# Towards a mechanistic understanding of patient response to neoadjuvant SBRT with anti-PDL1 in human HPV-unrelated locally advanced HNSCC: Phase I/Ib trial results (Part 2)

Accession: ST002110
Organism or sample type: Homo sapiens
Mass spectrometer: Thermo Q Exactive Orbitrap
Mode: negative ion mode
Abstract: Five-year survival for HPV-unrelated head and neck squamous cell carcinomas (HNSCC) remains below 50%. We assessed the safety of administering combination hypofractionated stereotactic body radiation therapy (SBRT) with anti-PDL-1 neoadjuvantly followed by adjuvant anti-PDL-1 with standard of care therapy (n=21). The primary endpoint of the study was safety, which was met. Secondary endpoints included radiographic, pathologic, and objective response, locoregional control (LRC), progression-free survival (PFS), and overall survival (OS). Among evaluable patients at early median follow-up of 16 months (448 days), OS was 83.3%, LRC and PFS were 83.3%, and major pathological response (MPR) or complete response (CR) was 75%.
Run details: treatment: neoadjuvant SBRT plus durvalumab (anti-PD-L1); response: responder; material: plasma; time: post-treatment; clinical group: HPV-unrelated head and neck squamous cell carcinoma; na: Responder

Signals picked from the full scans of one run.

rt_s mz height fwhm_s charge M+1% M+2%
33 438.966 1.4e6 5 - - -
33 292.945 9.1e5 5 - - -
33 219.011 5.6e5 2 - - -
33 440.961 5.5e5 4 - - -
33 231.457 3.7e5 4 - - -
33 294.939 3.4e5 5 - - -
33 290.944 3.2e5 5 - - -
33 184.954 3.2e5 5 - - -
34 439.964 1.3e6 4 - - -
34 307.958 1.1e6 4 - - -
34 293.942 7.6e5 5 - - -
34 203.947 5.4e5 5 - - -
35 202.998 2.1e6 3 - - -
35 630.993 2.1e6 4 - - -
35 631.992 1.5e6 4 1 64 18
35 306.960 1.5e6 5 - - -
35 243.931 3.4e5 4 - - -
35 232.988 3.3e5 4 - - -
35 217.475 3.6e6 3 2 15 -
35 405.028 2.1e6 5 1 14 4
35 435.958 1.6e6 3 1 23 -
35 246.939 1.3e6 5 - - -
35 391.032 1.2e6 4 - - -
35 202.948 9.2e5 5 - - -
35 199.941 7.5e5 3 - - -
35 261.942 5.3e5 4 - - -
35 248.934 5.0e5 5 - - -
35 537.931 4.1e5 3 - - -
35 407.004 4.1e5 4 1 16 -
35 190.800 3.7e5 3 - - -
35 627.984 3.0e5 3 1 58 -
35 390.036 2.9e5 4 - - -
35 155.950 2.7e5 3 - - -
35 247.937 2.6e5 5 - - -
35 100.998 7.0e5 2 - - -
35 406.991 2.9e5 3 - - -
36 238.833 7.4e5 4 - - -
36 536.933 7.0e5 3 - - -
36 310.969 4.6e5 3 - - -
36 96.959 1.3e7 3 - - -
36 112.936 1.8e6 3 - - -
36 128.010 7.9e5 3 - - -
36 194.926 7.1e5 3 - - -
36 98.954 6.2e5 3 - - -
36 538.930 3.9e5 3 - - -
36 442.873 2.5e5 1 - - -
36 87.007 1.3e7 3 1 3 -
36 84.020 1.3e6 3 - - -
36 130.997 6.2e5 3 - - -
36 191.238 4.8e5 3 - - -
36 383.046 4.0e5 3 - - -
36 244.938 3.2e5 3 - - -
37 191.019 1.1e9 3 1 7 1
37 111.007 4.0e7 3 1 5 1
37 129.018 9.2e6 3 1 6 1
37 147.029 4.2e6 3 1 6 -
37 85.028 3.9e6 3 1 4 -
37 95.005 1.3e6 3 - - -
37 154.997 9.6e5 3 - - -
37 133.013 9.2e5 3 - - -
37 518.960 6.8e5 1 - - -
37 190.798 5.4e5 2 - - -
37 101.023 5.3e5 3 - - -
37 207.015 4.7e5 3 - - -
37 230.030 3.9e5 3 - - -
37 73.028 3.8e5 3 - - -
37 173.008 1.7e7 3 1 7 2
37 613.020 5.5e6 1 1 20 6
37 168.998 3.3e6 2 - - -
37 597.043 2.8e6 1 1 42 15
37 258.994 2.3e6 2 1 10 13
37 205.035 1.0e6 2 - - -
37 170.960 1.0e6 2 - - -
37 154.982 9.6e5 2 - - -
37 209.993 9.0e5 2 - - -
37 212.989 6.6e5 1 - - -
37 126.987 6.6e5 1 - - -
37 204.944 3.5e5 5 - - -
37 710.994 3.2e5 1 - - -
37 145.013 2.5e5 3 - - -
37 288.987 7.7e6 2 1 10 -
37 274.972 4.9e6 2 1 9 -
37 420.993 4.5e6 1 - - -
37 273.010 3.1e6 2 1 14 -
37 405.016 2.5e6 2 1 30 -
37 184.976 2.1e6 2 - - -
37 246.977 1.5e6 2 - - -
37 230.982 5.6e5 2 - - -
37 308.955 5.4e5 5 - - -
37 142.965 5.4e5 2 - - -
37 244.998 4.9e5 1 - - -
37 202.987 4.8e5 1 - - -
37 228.966 4.8e5 1 - - -
37 170.996 3.7e5 1 - - -
37 634.989 3.2e5 1 - - -
38 96.968 9.8e6 2 - - -
38 264.943 3.7e6 1 - - -
38 146.045 3.0e6 2 - - -
38 134.893 1.9e6 2 - - -
38 78.957 1.6e6 2 - - -
38 144.954 1.4e6 1 - - -
38 248.965 1.3e6 1 - - -
38 282.916 8.7e5 1 - - -
38 136.890 5.7e5 2 - - -
38 274.104 3.9e5 2 - - -
38 132.029 2.3e5 2 - - -
38 248.978 3.0e6 1 - - -
38 197.807 1.9e6 1 - - -
38 195.810 1.3e6 2 - - -
38 195.050 4.5e5 2 - - -
38 270.960 2.6e6 1 - - -
38 213.001 1.9e6 1 1 9 -
38 130.888 1.6e6 1 - - -
38 128.891 1.6e6 1 - - -
38 154.927 1.5e6 1 - - -
38 132.945 1.4e6 1 - - -
38 160.841 1.2e6 2 - - -
38 162.838 1.2e6 2 - - -
38 163.839 9.4e5 1 - - -
38 162.841 9.1e5 1 - - -
38 165.836 8.5e5 1 - - -
38 164.839 7.8e5 1 - - -
38 135.029 6.8e5 2 - - -
38 196.842 5.6e5 2 - - -
38 234.868 4.4e5 1 - - -
38 134.942 4.1e5 1 - - -
38 198.839 3.0e5 1 - - -
38 167.833 3.0e5 1 - - -
38 199.968 2.7e5 1 - - -
39 92.926 6.7e7 1 - - -
39 94.923 4.5e7 1 - - -
39 268.801 1.7e7 1 - - -
39 270.798 1.1e7 1 - - -
39 266.804 1.1e7 1 - - -
39 96.921 7.6e6 1 - - -
39 150.885 7.2e6 1 - - -
39 152.882 7.0e6 1 - - -
39 288.778 4.6e6 2 - - -
39 326.759 4.5e6 1 - - -
39 210.842 4.5e6 1 - - -
39 328.756 3.6e6 1 - - -
39 272.795 3.3e6 1 - - -
39 208.844 3.3e6 1 - - -
39 502.632 2.9e6 1 - - -
39 444.674 2.5e6 1 - - -
39 384.718 2.5e6 1 - - -
39 442.677 2.3e6 1 - - -
39 386.715 2.3e6 1 - - -
39 560.591 2.3e6 1 - - -
39 212.839 2.3e6 1 - - -
39 154.880 2.1e6 1 - - -
39 324.762 2.1e6 1 - - -
39 504.629 2.1e6 1 - - -
39 500.635 2.1e6 1 - - -
39 562.588 2.0e6 1 - - -
39 446.671 1.6e6 1 - - -
39 330.753 1.5e6 1 - - -
39 290.775 1.4e6 2 - - -
39 175.024 7.2e5 2 - - -
39 334.791 3.1e5 1 - - -
39 146.982 1.8e7 2 - - -
39 148.979 6.0e6 2 - - -
39 145.049 4.2e6 2 1 5 -
39 138.874 2.0e6 1 - - -
39 136.876 1.8e6 1 - - -
39 278.829 1.8e6 1 - - -
39 276.832 1.4e6 1 - - -
39 292.845 1.1e6 1 - - -
39 290.848 1.1e6 1 - - -
39 300.877 9.9e5 2 - - -
39 280.827 9.0e5 1 - - -
39 302.874 8.2e5 2 - - -
39 218.873 7.0e5 1 - - -
39 220.870 6.5e5 1 - - -
39 294.842 5.6e5 1 - - -
39 286.861 5.2e5 1 - - -
39 234.886 5.2e5 1 - - -
39 232.889 5.0e5 1 - - -
39 160.914 4.3e5 1 - - -
39 162.911 3.3e5 2 - - -
39 358.835 3.0e5 1 - - -
39 360.833 2.9e5 1 - - -
39 89.023 1.3e8 2 1 3 1
39 201.037 1.6e7 1 - - -
39 80.915 1.4e7 2 - - -
39 78.917 1.3e7 2 - - -
39 116.971 1.2e7 2 1 2 35
39 102.955 9.3e6 2 - - -
39 157.011 7.0e6 2 1 3 -
39 104.952 3.2e6 2 - - -
39 128.034 2.5e6 2 - - -
39 324.921 9.9e5 1 - - -
39 203.020 9.2e5 1 - - -
39 338.937 7.7e5 1 - - -
39 316.890 7.7e5 1 - - -
39 242.918 7.6e5 1 - - -
39 326.918 6.2e5 1 - - -
39 256.934 6.1e5 1 - - -
39 310.906 5.5e5 1 - - -
39 340.934 5.4e5 1 - - -
39 244.915 5.3e5 1 - - -
39 310.989 4.8e5 1 - - -
39 296.973 4.8e5 1 - - -
39 180.033 4.6e5 1 - - -
39 258.931 4.4e5 1 - - -
39 100.998 4.4e5 1 - - -
39 312.903 4.3e5 1 - - -
39 228.902 4.1e5 1 - - -
39 257.075 4.0e5 1 - - -
39 174.930 3.8e5 1 - - -
39 282.958 3.3e5 1 - - -
39 230.899 3.1e5 1 - - -
39 205.017 3.1e5 1 - - -
39 283.041 3.0e5 1 - - -
39 131.982 2.8e5 1 - - -
39 364.961 2.7e5 1 - - -
40 215.032 1.9e7 2 1 6 32
40 171.026 8.6e6 1 1 5 -
40 145.061 6.2e6 2 1 6 -
40 269.088 5.2e6 1 1 9 -
40 124.006 1.7e6 2 - - -
40 348.966 1.6e6 2 - - -
40 280.978 1.3e6 2 - - -
40 362.982 1.2e6 1 - - -
40 335.034 9.1e5 1 - - -
40 334.950 8.9e5 2 - - -
40 321.018 8.7e5 1 - - -
40 198.975 8.6e5 1 - - -
40 430.969 8.4e5 1 - - -
40 253.030 8.3e5 2 - - -
40 252.947 7.2e5 2 - - -
40 260.980 6.7e5 1 - - -
40 258.982 6.5e5 1 - - -
40 444.984 6.2e5 1 - - -
40 184.959 6.1e5 2 - - -
40 403.021 6.1e5 1 - - -
40 213.016 5.9e5 1 - - -
40 417.037 5.8e5 1 - - -
40 186.037 5.8e5 2 - - -
40 239.015 5.6e5 3 - - -
40 416.953 5.6e5 1 - - -
40 200.053 5.6e5 1 - - -
40 350.963 5.4e5 1 - - -
40 280.989 5.0e5 3 - - -
40 98.023 4.9e5 3 - - -
40 282.975 4.4e5 1 - - -
40 364.978 4.2e5 1 - - -
40 104.034 4.2e5 3 - - -
40 378.976 4.2e5 1 - - -
40 307.002 4.1e5 1 - - -
40 145.998 3.8e5 1 - - -
40 320.935 3.5e5 2 - - -
40 389.005 3.3e5 1 - - -
40 186.956 3.0e5 1 - - -
40 485.024 3.0e5 1 - - -
40 432.966 2.9e5 1 - - -
40 336.947 2.7e5 1 - - -
40 75.007 2.6e5 5 - - -
40 169.011 2.5e5 2 - - -
40 131.045 2.4e5 2 - - -
40 167.020 2.1e7 1 1 5 -
40 119.034 2.7e6 2 - - -
40 239.077 1.7e6 2 1 9 -
40 88.039 1.6e6 2 - - -
40 118.050 1.2e6 2 - - -
40 74.023 8.8e5 2 - - -
40 156.027 8.4e5 2 - - -
40 170.042 6.6e5 2 - - -
40 213.049 6.6e5 2 - - -
40 185.042 6.2e5 1 - - -
40 177.039 5.8e5 1 - - -
40 512.972 4.4e5 2 - - -
40 131.081 4.2e5 2 - - -
40 249.024 3.6e5 1 - - -
40 181.070 3.3e5 2 - - -
40 498.956 3.2e5 2 - - -
40 174.087 3.1e5 1 - - -
40 142.011 2.6e5 2 - - -
40 526.987 2.6e5 1 - - -
40 159.029 2.5e5 1 - - -
40 141.016 3.9e7 5 1 4 1
40 179.055 1.5e7 2 1 7 1
40 103.039 6.3e6 1 1 4 -
40 291.007 4.5e6 2 1 8 -
40 305.023 4.1e6 2 1 10 -
40 223.019 4.0e6 2 1 7 -
40 225.061 3.9e6 2 1 8 18
40 373.010 3.2e6 2 1 9 -
40 101.023 3.1e6 2 - - -
40 209.004 3.0e6 2 1 6 -
40 113.023 2.5e6 2 - - -
40 161.044 2.5e6 2 1 6 -
40 387.026 2.4e6 2 1 11 -
40 71.012 2.2e6 2 - - -
40 143.034 1.9e6 2 1 6 -
40 455.013 1.7e6 2 1 10 -
40 194.988 1.3e6 2 - - -
40 469.029 1.0e6 2 - - -
40 537.016 8.9e5 2 1 14 -
40 154.061 8.6e5 2 - - -
40 131.034 7.1e5 2 - - -
40 143.070 6.0e5 2 - - -
40 295.004 6.0e5 2 - - -
40 321.080 5.9e5 1 - - -
40 551.032 5.2e5 1 - - -
40 605.004 5.0e5 2 - - -
40 508.985 4.9e5 2 - - -
40 619.020 4.6e5 1 - - -
40 115.050 4.0e5 2 - - -
40 590.988 3.6e5 1 - - -
40 307.065 3.5e5 1 - - -
40 672.991 2.4e5 1 - - -
40 701.023 2.3e5 2 - - -
41 196.058 9.1e5 1 - - -
41 182.042 6.9e5 1 - - -
41 114.055 3.0e6 1 1 5 -
41 197.031 1.6e6 1 - - -
41 163.060 3.9e5 2 - - -
41 126.904 2.3e8 1 - - -
41 232.028 1.1e8 1 1 8 4
41 188.038 3.4e7 1 1 8 4
41 203.092 3.3e7 1 1 10 1
41 348.102 2.2e7 2 1 18 3
41 440.860 2.2e7 1 1 10 -
41 568.772 2.1e7 1 1 11 -
41 207.059 2.0e7 2 1 9 5
41 172.990 7.7e6 1 1 6 -
41 694.765 7.7e6 2 1 16 -
41 135.030 7.6e6 2 - - -
41 140.070 6.9e6 1 - - -
41 680.750 6.8e6 2 1 14 -
41 130.086 6.4e6 2 1 6 -
41 304.112 5.8e6 1 1 12 3
41 526.762 5.5e6 1 1 7 -
41 314.031 5.5e6 2 1 11 -
41 300.016 5.2e6 2 1 9 6
41 398.849 5.1e6 1 1 8 -
41 116.070 5.0e6 1 - - -
41 129.054 4.4e6 1 - - -
41 180.066 2.9e6 2 - - -
41 276.799 2.6e6 2 - - -
41 212.002 2.4e6 1 - - -
41 458.871 2.3e6 1 - - -
41 224.061 2.1e6 1 2 23 -
41 586.783 2.0e6 1 - - -
41 322.123 1.8e6 1 1 15 -
41 115.039 1.8e6 1 - - -
41 83.049 1.7e6 1 - - -
41 117.054 1.7e6 1 - - -
41 198.074 1.7e6 2 1 6 -
41 285.095 1.3e6 2 - - -
41 271.080 1.2e6 2 1 10 -
41 396.034 1.2e6 1 - - -
41 716.747 1.2e6 1 - - -
41 112.050 1.0e6 2 - - -
41 223.082 1.0e6 1 - - -
41 188.985 9.8e5 1 - - -
41 382.019 9.6e5 1 1 16 -
41 137.023 9.6e5 1 - - -
41 784.735 8.8e5 1 1 14 -
41 184.058 7.8e5 2 - - -
41 267.073 7.7e5 2 - - -
41 263.104 6.9e5 1 - - -
41 798.751 6.7e5 1 1 17 -
41 762.753 5.7e5 1 - - -
41 121.028 5.6e5 2 - - -
41 464.022 5.5e5 1 - - -
41 478.037 5.2e5 1 - - -
41 368.003 5.2e5 1 - - -
41 194.891 4.9e5 1 - - -
41 131.070 4.5e5 1 - - -
41 208.907 4.3e5 1 - - -
41 289.987 3.9e5 1 - - -
41 450.006 3.8e5 1 - - -
41 634.744 3.8e5 1 - - -
41 148.042 3.7e5 1 - - -
41 748.737 3.6e5 1 - - -
41 194.045 3.2e5 1 - - -
41 178.050 3.2e5 1 - - -
41 181.050 3.0e5 1 - - -
41 462.841 2.9e5 1 - - -
41 367.098 2.8e5 1 - - -
41 293.559 2.6e5 1 - - -
41 353.083 2.4e5 1 - - -
41 144.011 2.3e5 1 - - -
41 189.037 2.3e5 2 - - -
42 416.090 1.9e6 1 1 21 -
42 430.105 1.6e6 1 1 18 -
42 312.823 1.0e6 4 - - -
42 472.886 9.3e5 1 1 15 -
42 212.090 7.2e5 1 - - -
42 512.108 2.9e5 2 - - -
42 546.025 2.6e5 1 - - -
42 498.093 2.4e5 2 - - -
42 880.754 2.2e5 1 - - -
42 164.071 1.3e6 2 - - -
42 100.932 2.4e5 3 - - -
42 156.990 3.0e5 6 - - -
43 523.001 9.0e5 4 - - -
43 687.007 2.9e5 3 1 19 -
